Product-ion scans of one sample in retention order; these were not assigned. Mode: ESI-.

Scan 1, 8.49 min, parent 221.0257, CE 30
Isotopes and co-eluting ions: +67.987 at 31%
strong (>30%): 175.0194 221.0266 174.0243
medium (5-30%): 89.0034 185.8743 137.0005 131.0123 154.9915 92.9938 180.9899 116.9945 113.0008 177.0552 191.0141 201.0159 58.9927

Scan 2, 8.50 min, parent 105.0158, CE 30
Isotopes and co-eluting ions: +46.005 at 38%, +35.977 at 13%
strong (>30%): 72.0741 52.3215 63.6126

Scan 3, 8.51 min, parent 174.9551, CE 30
strong (>30%): 146.9593
medium (5-30%): 174.9556 118.9648 112.0834 154.9918 160.9762
weak (<5%): 111.0796

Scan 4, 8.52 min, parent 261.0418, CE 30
strong (>30%): 130.0166 131.0123
medium (5-30%): 129.0198 218.0309 217.0328 244.0293 261.0429 243.0309
weak (<5%): 219.0266 216.0382

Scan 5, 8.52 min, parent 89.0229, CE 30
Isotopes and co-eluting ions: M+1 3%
strong (>30%): 89.0233
weak (<5%): 87.0075 59.0125 60.9211

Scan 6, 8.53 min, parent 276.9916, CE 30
strong (>30%): 192.9898 131.0122 145.0282 130.0164
medium (5-30%): 233.0424 144.0314 232.0475 146.0108 259.0391
weak (<5%): 147.0083 212.9960 244.0257 245.0230 75.0130

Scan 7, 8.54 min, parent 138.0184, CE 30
strong (>30%): 138.0192 108.0206
medium (5-30%): 56.0370 54.0387 79.9082

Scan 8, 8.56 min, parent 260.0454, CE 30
strong (>30%): 130.0165 129.0197
medium (5-30%): 217.0356 131.0121 243.0309 216.0380 218.0311 154.9916 174.9973 260.0453 242.0337
weak (<5%): 128.0234 195.0069

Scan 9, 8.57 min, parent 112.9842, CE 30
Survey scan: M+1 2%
strong (>30%): 68.9943
medium (5-30%): 112.9848

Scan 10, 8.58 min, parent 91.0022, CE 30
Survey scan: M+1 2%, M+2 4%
strong (>30%): 72.5219

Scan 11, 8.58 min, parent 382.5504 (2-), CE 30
strong (>30%): 78.9574 134.0467
medium (5-30%): 419.0462 357.0882 339.0784 158.9247 258.9995 272.9579 686.1303 210.9993 116.0343 719.3560 346.0540 194.5093 72.9532 221.1202 69.7025 285.5051 77.4262 319.8163 212.2549 106.0296

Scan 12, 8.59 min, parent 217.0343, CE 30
strong (>30%): 217.0329
medium (5-30%): 157.0861 86.0085 155.1074 87.0051
weak (<5%): 200.0194 59.0125 152.9959 199.0969 172.0275 197.0006 112.9837 176.9949 131.0123 156.1103 90.0098 54.0153 74.9280

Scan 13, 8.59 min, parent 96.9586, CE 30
strong (>30%): 96.9584 78.9574
medium (5-30%): 79.9555

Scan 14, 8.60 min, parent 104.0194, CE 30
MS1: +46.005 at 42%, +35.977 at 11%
strong (>30%): 71.7790 54.3543 69.2854

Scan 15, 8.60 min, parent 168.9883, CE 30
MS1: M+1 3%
strong (>30%): 168.9888
medium (5-30%): 128.9948 149.0013 92.9947 125.0959 95.9226
weak (<5%): 96.9584

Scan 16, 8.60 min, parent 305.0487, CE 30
strong (>30%): 174.0222 287.0395 175.0191 173.0271 288.0342
medium (5-30%): 181.0071 130.0165 220.9830 286.0412 261.0437 244.0257 262.0386 201.0132 131.0123 154.9915 243.0308 227.1411
weak (<5%): 218.0310

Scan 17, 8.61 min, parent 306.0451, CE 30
strong (>30%): 175.0192 174.0242 288.0339
medium (5-30%): 289.0323 287.0392 262.0370 131.0118 130.0167 263.0352 173.0270 201.0159 244.0293 181.0084 243.0308
weak (<5%): 220.9830 306.0431 202.9957 218.0280 245.0230 144.0642 234.1301 217.0329

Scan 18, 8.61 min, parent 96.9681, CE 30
strong (>30%): 78.9574
medium (5-30%): 69.7428 79.9556

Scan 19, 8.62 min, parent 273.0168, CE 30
strong (>30%): 169.0076 189.0142
medium (5-30%): 59.0125 213.0756 232.9824 129.0198 130.0167 252.9900 92.9947 87.0075 208.9818 255.1256 57.0329 127.0739 77.1053 57.9390 51.0527

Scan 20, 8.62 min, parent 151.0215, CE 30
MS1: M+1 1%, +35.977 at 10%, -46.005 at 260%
strong (>30%): 105.0157 130.9924
medium (5-30%): 104.0196 122.9514

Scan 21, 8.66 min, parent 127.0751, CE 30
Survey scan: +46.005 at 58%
strong (>30%): 72.9508 124.7317 53.4290 63.9902 64.5301

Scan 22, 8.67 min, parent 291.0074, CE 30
strong (>30%): 186.9968 207.0043
medium (5-30%): 130.0166 166.9917 131.0123 227.0113 210.9818 145.0285 217.0359 230.9883
weak (<5%): 244.0293 250.9981 72.0776 218.0310 166.7913 146.1247

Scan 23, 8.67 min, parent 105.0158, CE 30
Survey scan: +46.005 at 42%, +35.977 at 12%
strong (>30%): 75.6249 55.4215

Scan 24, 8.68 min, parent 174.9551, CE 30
strong (>30%): 146.9592
medium (5-30%): 174.9555 118.9647 154.9915
weak (<5%): 160.9758

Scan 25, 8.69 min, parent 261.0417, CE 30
strong (>30%): 130.0166 131.0123
medium (5-30%): 218.0310 129.0198 217.0328 243.0307 261.0436 244.0289
weak (<5%): 219.0267 216.0378

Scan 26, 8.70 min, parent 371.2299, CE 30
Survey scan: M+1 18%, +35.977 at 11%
strong (>30%): 130.0858 240.1355 371.2296
medium (5-30%): 127.0495 256.2036 327.2392 222.1247
weak (<5%): 241.1373 131.0891 156.9947 309.2315 197.1292 128.0344

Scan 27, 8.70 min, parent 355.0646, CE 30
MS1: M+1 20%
strong (>30%): 355.0678
medium (5-30%): 262.0312 261.0239
weak (<5%): 294.0235 204.9881 330.6688 197.0373 193.0230

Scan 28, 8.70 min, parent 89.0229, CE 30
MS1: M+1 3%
strong (>30%): 89.0233
weak (<5%): 71.5477 60.0705

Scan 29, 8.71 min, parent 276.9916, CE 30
strong (>30%): 192.9897 131.0122 145.0282
medium (5-30%): 130.0165 233.0421 232.0470 144.0314 146.0108 212.9960 147.0083 258.0415
weak (<5%): 70.9380 193.9932 259.0430 103.9492 87.0437 199.9202

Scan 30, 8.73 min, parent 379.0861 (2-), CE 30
strong (>30%): 272.0876 229.1352 304.0630 143.0446 128.0344 342.2391 86.0236 254.0775
medium (5-30%): 179.0450 224.1035 210.0894 151.5257 180.1132 197.0557 160.0058 458.2813 639.7488 192.0474 77.5906 163.1222 125.2845 740.0886

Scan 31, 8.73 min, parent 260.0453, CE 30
strong (>30%): 130.0153 129.0198 131.0123
medium (5-30%): 217.0328 243.0306 218.0312 216.0384 260.0451 154.9916 174.9975 242.0354 128.0234

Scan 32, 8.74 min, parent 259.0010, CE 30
strong (>30%): 129.0199 130.0153 174.9973 154.9914
medium (5-30%): 216.0390 195.0052 128.0234 217.0359 242.0348 198.9824 59.0125 241.0379 239.0133 87.0067
weak (<5%): 165.0198 152.9995 142.9910 127.1459

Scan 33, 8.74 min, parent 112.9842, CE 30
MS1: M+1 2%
strong (>30%): 68.9942
weak (<5%): 112.9848 71.8720

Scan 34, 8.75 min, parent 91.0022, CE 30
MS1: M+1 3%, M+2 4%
strong (>30%): 72.5219 68.1098 62.0770 56.8519 67.4398

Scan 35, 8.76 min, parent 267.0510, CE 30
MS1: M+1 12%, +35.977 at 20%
strong (>30%): 209.0448 121.0281
medium (5-30%): 210.0490 70.8949 162.9997
weak (<5%): 198.9984 246.9994 226.9951 206.9846 192.2116 119.0091 212.8899

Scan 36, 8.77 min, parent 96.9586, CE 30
strong (>30%): 96.9584 78.9574
medium (5-30%): 79.9556

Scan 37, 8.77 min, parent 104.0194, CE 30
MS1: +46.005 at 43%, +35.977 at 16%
strong (>30%): 92.0870 57.6880 72.9508 50.4999 100.7461 78.5200

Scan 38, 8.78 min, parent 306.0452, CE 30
strong (>30%): 175.0193 174.0242 288.0331
medium (5-30%): 287.0384 289.0325 131.0121 262.0378 244.0292 173.0270 130.0167 263.0352 245.0230 218.0310 220.9830 181.0084 261.0397
weak (<5%): 154.9915 201.0132 306.0431 243.0308 270.8951 182.9855

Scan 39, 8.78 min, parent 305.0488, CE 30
strong (>30%): 174.0242 288.0336 287.0386 175.0192 173.0264
medium (5-30%): 130.0164 181.0084 131.0123 262.0386 261.0437 201.0132 220.9830 243.0308 244.0257 286.0412 154.9915 264.9923 224.9971 218.0310 172.0318
weak (<5%): 161.0010 208.9875

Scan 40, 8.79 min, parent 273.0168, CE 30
strong (>30%): 169.0075 189.0142 232.9824
medium (5-30%): 129.0198 208.9818 130.0153 252.9900 59.0125 230.0521 204.9909 214.9942 81.0940 166.9917

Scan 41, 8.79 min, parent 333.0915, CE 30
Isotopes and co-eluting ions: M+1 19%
strong (>30%): 255.1136
medium (5-30%): 256.1172 211.1243 315.0266 209.0018 149.0341 289.0333
weak (<5%): 314.0319 171.0600 288.0338 229.0098 137.0704 249.0184 229.1348 188.9969

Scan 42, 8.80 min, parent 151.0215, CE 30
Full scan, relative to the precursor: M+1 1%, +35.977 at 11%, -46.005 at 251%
strong (>30%): 105.0158
medium (5-30%): 130.9924 104.0196 122.9514 92.9267 107.0486

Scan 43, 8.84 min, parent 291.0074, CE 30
strong (>30%): 186.9967 207.0044
medium (5-30%): 130.0168 166.9914 131.0119 244.0293 227.0113 210.9818 261.0397 217.0359 218.0310 145.0285
weak (<5%): 202.9929 129.0198 230.9883 245.0267 64.9629 188.0003 236.0068 196.1015 78.9581 118.0909

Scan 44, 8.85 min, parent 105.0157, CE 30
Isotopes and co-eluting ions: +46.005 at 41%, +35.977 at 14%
strong (>30%): 71.6770 101.7452 75.4102 76.5249 65.1416 63.9669

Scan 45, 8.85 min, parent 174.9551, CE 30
strong (>30%): 146.9593
medium (5-30%): 174.9559 118.9649 154.9913
weak (<5%): 160.9758

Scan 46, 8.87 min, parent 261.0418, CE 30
strong (>30%): 130.0166 131.0122
medium (5-30%): 218.0309 129.0198 217.0326 244.0256 261.0433 243.0307
weak (<5%): 219.0267 216.0392

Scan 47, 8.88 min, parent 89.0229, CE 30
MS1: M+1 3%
strong (>30%): 89.0232
medium (5-30%): 71.0123
weak (<5%): 60.9915 85.8778

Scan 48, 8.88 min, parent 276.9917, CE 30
strong (>30%): 192.9873 131.0123 145.0283
medium (5-30%): 130.0152 233.0435 144.0309 232.0475 212.9960 244.0293 258.0454
weak (<5%): 146.0108 259.0391 257.0027 103.0007 147.0083 193.9906 152.8739 57.9926

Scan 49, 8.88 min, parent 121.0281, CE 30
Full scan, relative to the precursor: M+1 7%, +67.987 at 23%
strong (>30%): 121.0280
medium (5-30%): 80.1125

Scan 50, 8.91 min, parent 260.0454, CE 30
strong (>30%): 130.0165 129.0197
medium (5-30%): 131.0121 217.0356 243.0303 216.0384 218.0310 242.0350 260.0453 154.9915 174.9969
weak (<5%): 128.0233 220.9830

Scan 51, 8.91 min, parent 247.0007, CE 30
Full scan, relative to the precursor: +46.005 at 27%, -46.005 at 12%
strong (>30%): 176.9968 218.0311 217.0356 115.0188 112.9837
medium (5-30%): 94.9938 246.9994 202.0191 174.0243 68.9943 173.0270 92.9947 201.0213 130.0167 178.9904 226.9950 219.0299 203.0341 131.0123 133.0076 206.9874 129.0198

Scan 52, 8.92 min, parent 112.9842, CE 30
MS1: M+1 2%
strong (>30%): 68.9942
weak (<5%): 112.9837 70.7508 69.9976

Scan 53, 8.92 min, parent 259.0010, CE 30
strong (>30%): 129.0198 130.0153 174.9972 154.9916
medium (5-30%): 216.0389 195.0042 128.0234 217.0329 242.0348 198.9824 218.9869 192.9874 241.0379 165.0198
weak (<5%): 131.0123 97.9604 146.9373 175.9874 233.8381 249.1824 60.9730 62.9357

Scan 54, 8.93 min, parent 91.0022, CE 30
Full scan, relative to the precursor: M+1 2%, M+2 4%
strong (>30%): 70.3551 50.8578 64.2659

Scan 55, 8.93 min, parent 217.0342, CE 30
strong (>30%): 217.0329
medium (5-30%): 87.0051 86.0085
weak (<5%): 200.0194 199.0223 152.9959 197.0032 130.0167 172.0275 176.9971 155.1050

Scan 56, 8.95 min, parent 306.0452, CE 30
strong (>30%): 175.0193 174.0221 288.0334
medium (5-30%): 289.0332 131.0123 262.0389 287.0392 130.0167 244.0257 173.0270 263.0352 245.0230 261.0397
weak (<5%): 181.0084 297.2390 243.0308 264.8288

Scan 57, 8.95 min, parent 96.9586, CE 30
strong (>30%): 96.9584 78.9574
weak (<5%): 79.9555

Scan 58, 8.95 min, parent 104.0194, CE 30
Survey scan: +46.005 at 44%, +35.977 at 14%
strong (>30%): 72.9544 59.3567 101.4683 76.3645 51.4295 90.1565 59.2397

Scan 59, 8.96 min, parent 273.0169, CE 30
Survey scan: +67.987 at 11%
strong (>30%): 169.0071
medium (5-30%): 232.9857 129.0198 189.0142 130.0153 209.0219 142.9910 92.9947 148.9996 213.0756 144.0314 87.0075 59.0125 180.9899

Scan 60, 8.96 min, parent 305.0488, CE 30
strong (>30%): 174.0222 287.0389 173.0269 175.0193 288.0333
medium (5-30%): 181.0090 220.9830 130.0156 262.0386 201.0132 131.0123 243.0308 286.0412 261.0437 244.0257 244.9830 204.9909
weak (<5%): 154.9915 129.0198 218.0310

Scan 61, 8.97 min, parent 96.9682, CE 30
strong (>30%): 78.9574
medium (5-30%): 79.9557
weak (<5%): 72.3167

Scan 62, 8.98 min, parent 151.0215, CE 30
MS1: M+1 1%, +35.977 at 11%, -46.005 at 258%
strong (>30%): 105.0158
medium (5-30%): 131.0123 104.0196 102.0897

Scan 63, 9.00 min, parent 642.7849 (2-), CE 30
strong (>30%): 128.0345 129.0656 546.7333
medium (5-30%): 569.2556 547.2306 568.7430 482.2095 440.2124 146.0444 498.2254 348.6452 96.0073 1094.4414 127.0494 433.6987 947.4236 476.2300 525.2704 446.6881 587.2714 547.7298 284.1237

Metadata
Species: Homo sapiens
Mass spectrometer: Agilent 6545 QTOF
Preparation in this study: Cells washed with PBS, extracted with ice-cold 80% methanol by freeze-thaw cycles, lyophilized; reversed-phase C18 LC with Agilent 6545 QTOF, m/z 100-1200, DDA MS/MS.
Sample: strain: MDA-MB-231; genotype: control (empty vector); extract: 80% methanol; material: breast cancer cells; chromatography: Reversed phase; Agilent InfityLab Poroshell 120 SB-C18 (100 x 2.1mm, 2.7um)
Data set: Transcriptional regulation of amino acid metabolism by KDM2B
